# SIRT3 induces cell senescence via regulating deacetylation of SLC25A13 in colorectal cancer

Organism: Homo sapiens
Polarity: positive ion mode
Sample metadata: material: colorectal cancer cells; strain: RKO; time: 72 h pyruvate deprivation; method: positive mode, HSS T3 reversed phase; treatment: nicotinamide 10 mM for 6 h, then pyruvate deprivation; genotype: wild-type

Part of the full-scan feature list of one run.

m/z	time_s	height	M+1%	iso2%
186.9801	667	7.1e5	-	-
310.1242	667	6.6e5	-	-
366.2901	667	4.6e5	-	-
141.9827	668	2.5e6	-	-
90.5070	668	1.6e6	-	-
357.3453	668	1.1e6	-	-
265.1807	668	1.1e6	-	-
448.3394	668	7.7e5	-	-
259.6186	668	7.2e5	-	-
281.2936	668	6.1e5	-	-
469.1807	668	5.2e5	-	-
470.2854	668	4.4e5	-	-
504.3421	668	3.5e5	-	-
408.2551	668	3.3e5	-	-
346.3296	669	3.6e6	23	-
298.3452	669	1.0e6	-	-
340.3191	669	4.6e5	-	-
372.2910	669	3.7e5	-	-
84.5082	669	3.2e5	-	-
466.2905	670	5.1e6	24	-
429.1885	670	1.8e6	28	-
344.3140	670	4.7e5	-	-
486.2929	670	4.7e5	-	-
127.1113	670	4.6e5	-	-
269.2096	670	4.5e5	-	-
383.3262	670	3.8e5	-	-
512.3324	671	6.8e5	-	-
436.3527	671	6.2e5	-	-
446.2149	671	4.7e5	-	-
100.5099	671	4.4e5	-	-
114.0163	671	3.9e5	-	-
469.3097	671	3.1e5	-	-
242.2828	672	2.8e6	18	-
273.0894	672	1.7e6	23	-
328.3191	672	1.5e6	-	-
572.3675	672	4.2e5	-	-
527.3145	672	3.9e5	-	-
813.5418	672	3.3e5	-	-
98.9612	672	3.0e5	-	-
131.5330	673	3.5e6	-	-
386.3242	673	4.2e5	-	-
363.1808	673	4.0e5	-	-
400.3763	673	3.7e5	-	-
409.1768	673	3.4e5	-	-
284.2204	674	2.2e6	-	-
266.2099	674	5.1e5	-	-
621.2991	674	4.1e5	-	-
132.0346	674	3.8e5	-	-
198.0163	674	3.1e5	-	-
312.3242	675	2.5e6	22	-
206.0657	675	2.0e6	-	-
526.3112	675	1.2e6	-	-
372.3451	675	8.1e5	-	-
490.2902	675	8.0e5	-	-
111.5188	675	7.0e5	-	-
143.9802	675	3.9e5	-	-
84.5082	675	3.2e5	-	-
279.2303	675	4.5e5	-	-
427.3877	675	4.3e5	-	-
120.0252	676	2.1e6	-	-
111.5217	676	1.9e6	-	-
447.1987	676	1.0e6	-	-
272.1841	676	1.0e6	-	-
195.1370	676	1.0e6	-	-
214.0885	676	9.7e5	-	-
239.2105	676	6.9e5	-	-
300.2152	676	5.0e5	-	-
314.3399	676	3.8e5	-	-
426.3190	676	3.6e5	-	-
351.3211	677	9.5e5	-	-
91.5047	677	9.5e5	-	-
354.3347	677	5.5e5	-	-
290.6372	677	3.6e5	-	-
164.1426	677	3.4e5	-	-
522.3860	677	3.1e5	-	-
89.0084	678	3.3e5	-	-
159.0797	679	1.3e6	-	-
506.3218	679	6.5e5	-	-
215.2232	679	4.4e5	-	-
417.3342	679	4.0e5	-	-
256.2984	680	8.2e5	-	-
355.0614	680	7.1e5	-	-
429.4389	680	3.7e5	-	-
544.3346	681	4.2e6	37	-
288.6393	681	4.2e6	30	-
426.3553	681	2.4e6	29	-
359.0137	681	6.1e5	-	-
357.0169	681	5.5e5	-	-
348.2878	681	5.0e5	-	-
387.3600	681	4.0e5	-	-
310.1526	681	3.7e5	-	-
284.3295	681	3.7e5	-	-
287.6418	681	3.3e5	-	-
498.3164	682	8.3e5	-	-
274.1819	682	8.0e5	-	-
309.1527	682	4.5e5	-	-
431.2040	683	4.2e6	30	-
133.0641	683	2.2e6	-	-
263.5782	683	8.7e5	-	-
361.1804	683	5.4e5	-	-
